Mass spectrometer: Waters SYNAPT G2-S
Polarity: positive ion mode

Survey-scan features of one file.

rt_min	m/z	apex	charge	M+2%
14.15	748.605	7.2e2	-	-
14.15	843.618	7.2e2	-	-
14.15	836.650	6.9e2	-	-
14.15	537.484	6.7e2	-	-
14.15	837.655	6.6e2	-	-
14.15	744.576	5.4e2	-	-
14.15	523.468	5.1e2	-	-
14.18	657.481	4.3e3	1	31
14.18	719.527	3.7e3	-	-
14.18	939.667	3.1e3	1	-
14.18	715.486	2.2e3	-	-
14.18	789.560	2.0e3	-	-
14.18	747.551	1.7e3	-	-
14.18	724.613	1.7e3	1	-
14.18	943.714	1.5e3	-	-
14.18	925.683	1.3e3	-	-
14.18	786.566	1.2e3	-	-
14.18	721.531	1.1e3	-	-
14.18	829.591	1.1e3	-	-
14.18	857.585	9.7e2	-	-
14.18	679.561	9.1e2	-	-
14.18	683.497	8.7e2	-	-
14.18	915.656	8.5e2	-	-
14.18	713.571	8.0e2	-	-
14.18	799.579	7.0e2	-	-
14.18	767.517	6.8e2	-	-
14.18	947.695	6.7e2	-	-
14.18	729.558	6.1e2	-	-
14.18	865.609	5.9e2	-	-
14.18	103.955	5.1e2	-	-
14.18	768.625	4.9e2	-	-
14.22	717.518	9.2e3	1	-
14.22	841.591	4.3e3	1	33
14.22	688.596	2.8e3	-	-
14.22	729.502	2.0e3	1	-
14.22	956.658	1.9e3	-	-
14.22	741.502	1.9e3	1	-
14.22	827.573	1.5e3	-	-
14.22	182.189	1.4e3	-	-
14.22	960.690	1.4e3	-	-
14.22	929.646	1.3e3	1	-
14.22	764.633	1.1e3	-	-
14.22	951.719	1.1e3	-	-
14.22	505.181	9.3e2	-	-
14.22	813.579	8.6e2	-	-
14.22	712.566	8.6e2	-	-
14.22	739.550	8.6e2	-	-
14.22	762.574	8.4e2	-	-
14.22	927.695	7.8e2	-	-
14.22	832.572	7.8e2	-	-
14.22	761.558	7.7e2	-	-
14.22	971.652	7.4e2	-	-
14.22	703.483	7.4e2	-	-
14.22	705.532	7.3e2	-	-
14.22	734.513	6.6e2	-	-
14.22	693.524	6.3e2	-	-
14.22	822.676	6.0e2	-	-
14.22	785.526	6.0e2	-	-
14.22	948.720	5.1e2	-	-
14.22	645.476	5.0e2	-	-
14.25	684.199	8.2e3	1	51
14.25	943.684	3.0e3	-	-
14.25	672.622	3.0e3	1	-
14.25	757.532	1.9e3	-	-
14.25	769.534	1.5e3	-	-
14.25	853.592	1.4e3	1	-
14.25	731.513	1.3e3	-	-
14.25	708.571	1.3e3	-	-
14.25	743.514	1.2e3	-	-
14.25	721.548	1.0e3	-	-
14.25	887.630	1.0e3	-	-
14.25	982.676	9.2e2	-	-
14.25	741.560	8.2e2	-	-
14.25	1039.680	7.0e2	-	-
14.31	941.680	3.5e3	-	-
14.31	803.574	2.3e3	-	-
14.31	785.564	1.9e3	-	-
14.31	761.530	7.8e2	-	-
14.34	957.671	2.3e3	-	-
14.34	937.650	1.8e3	-	-
14.34	658.483	1.7e3	-	-
14.34	579.521	6.9e2	-	-
14.37	925.701	2.7e3	-	-
14.37	923.687	2.3e3	-	-
14.37	944.702	2.2e3	-	-
14.45	953.298	1.0e4	3	-
14.45	1099.806	9.7e3	-	-
14.45	1100.192	9.1e3	-	-
14.45	1099.885	9.0e3	-	-
14.45	1191.537	7.9e3	-	-
14.45	1191.621	7.5e3	-	-
14.45	1100.343	6.7e3	-	-
14.45	1191.703	6.7e3	-	-
14.45	1021.823	6.1e3	-	-
14.45	893.593	5.7e3	-	-
14.45	701.543	5.6e3	1	-
14.45	892.969	4.4e3	2	-
14.45	1099.651	4.1e3	-	-
14.45	793.972	4.0e3	-	-
14.45	924.696	2.7e3	-	-
14.45	842.679	2.6e3	-	-
14.45	927.718	2.3e3	-	-
14.45	825.612	2.0e3	-	-
14.49	98.961	3.7e4	-	-
14.49	894.032	2.2e4	-	-
14.49	139.987	2.2e4	-	-
14.49	893.969	2.1e4	-	-
14.49	953.500	2.0e4	-	-
14.49	953.367	1.8e4	-	-
14.49	953.434	1.7e4	-	-
14.49	1021.534	1.6e4	-	-
14.49	1021.391	1.6e4	-	-
14.49	894.095	1.6e4	-	-
14.49	893.845	1.5e4	-	-
14.49	1021.463	1.5e4	-	-
14.49	1021.678	1.4e4	-	-
14.49	1021.606	1.4e4	-	-
14.49	100.956	1.3e4	-	-
14.49	893.720	1.3e4	2	-
14.49	894.157	1.3e4	-	-
14.49	841.504	1.3e4	-	-
14.49	953.701	1.3e4	-	-
14.49	1099.958	1.2e4	-	-
14.49	1100.038	1.2e4	-	-
14.49	1100.116	1.2e4	-	-
14.49	1021.321	1.2e4	-	-
14.49	953.767	1.1e4	-	-
14.49	1021.248	1.0e4	2	-
14.49	953.234	9.7e3	3	-
14.49	1191.455	8.8e3	-	-
14.49	141.983	8.7e3	-	-
14.49	1099.729	8.2e3	-	-
14.49	841.148	7.9e3	-	-
14.49	1100.269	7.7e3	-	-
14.49	1191.373	7.2e3	-	-
14.49	893.656	7.1e3	-	-
14.49	1021.175	6.9e3	2	-
14.49	1191.792	6.6e3	-	-
14.49	894.284	6.2e3	-	-
14.49	953.833	6.0e3	-	-
14.49	892.844	5.3e3	-	-
14.49	1191.873	4.9e3	-	-
14.49	840.622	4.8e3	-	-
14.49	892.781	4.8e3	-	-
14.49	793.750	4.7e3	-	-
14.49	1021.894	4.6e3	-	-
14.49	893.035	4.5e3	-	-
14.49	1100.424	4.2e3	-	-
14.49	892.655	4.1e3	-	-
14.49	1021.965	3.7e3	-	-
14.49	840.148	3.6e3	-	-
14.49	952.236	3.5e3	-	-
14.49	955.304	3.2e3	-	-
14.49	840.677	2.7e3	-	-
14.49	952.428	2.1e3	-	-
14.55	841.443	1.3e4	-	-
14.55	840.323	6.4e3	-	-
14.55	793.523	5.5e3	3	-
14.55	892.905	5.4e3	-	-
14.55	896.407	3.2e3	-	-
14.55	841.090	3.2e3	-	-
14.55	894.469	3.1e3	-	-
14.55	956.691	2.3e3	-	-
14.55	895.598	2.2e3	-	-
14.55	843.565	2.1e3	-	-
14.59	841.559	1.1e4	-	-
14.59	794.806	1.1e4	-	-
14.59	794.583	7.5e3	2	-
14.59	841.204	6.4e3	-	-
14.59	840.439	6.3e3	-	-
14.59	752.815	6.1e3	-	-
14.59	840.502	5.5e3	-	-
14.59	894.224	4.9e3	-	-
14.59	840.262	4.9e3	-	-
14.59	793.689	4.4e3	-	-
14.59	840.208	4.3e3	-	-
14.59	841.734	4.3e3	-	-
14.59	752.134	3.7e3	-	-
14.59	751.923	3.6e3	-	-
14.59	793.582	3.4e3	3	-
14.59	794.469	3.2e3	2	-
14.59	753.129	2.9e3	-	-
14.59	952.306	2.9e3	-	-
14.59	955.499	2.6e3	-	-
14.59	794.425	2.5e3	-	-
14.59	893.093	2.4e3	-	-
14.59	950.770	1.8e3	-	-
14.63	841.383	1.7e4	-	-
14.63	893.905	1.5e4	-	-
14.63	893.780	1.3e4	-	-
14.63	841.266	1.3e4	-	-
14.63	841.498	1.3e4	-	-
14.63	841.324	1.3e4	-	-
14.63	794.640	1.1e4	-	-
14.63	794.694	1.0e4	-	-
14.63	794.749	1.0e4	-	-
14.63	841.617	9.9e3	1	-
14.63	841.677	8.8e3	-	-
14.63	840.384	6.4e3	-	-
14.63	753.028	6.1e3	-	-
14.63	752.874	6.1e3	-	-
14.63	794.527	5.8e3	3	-
14.63	793.697	5.8e3	-	-
14.63	752.922	5.7e3	-	-
14.63	953.164	5.5e3	-	-
14.63	793.639	5.5e3	-	-
14.63	795.028	5.5e3	-	-
14.63	840.561	5.2e3	-	-
14.63	794.917	5.1e3	-	-
14.63	752.764	4.4e3	-	-
14.63	751.973	4.3e3	-	-
14.63	753.076	4.0e3	-	-
14.63	841.790	3.9e3	-	-
14.63	896.471	3.1e3	-	-
14.63	753.180	3.0e3	-	-
14.63	550.332	2.4e3	-	-
14.63	1021.104	2.2e3	-	-
14.63	715.379	1.6e3	-	-
14.66	752.975	5.8e3	-	-
14.66	793.803	4.7e3	-	-
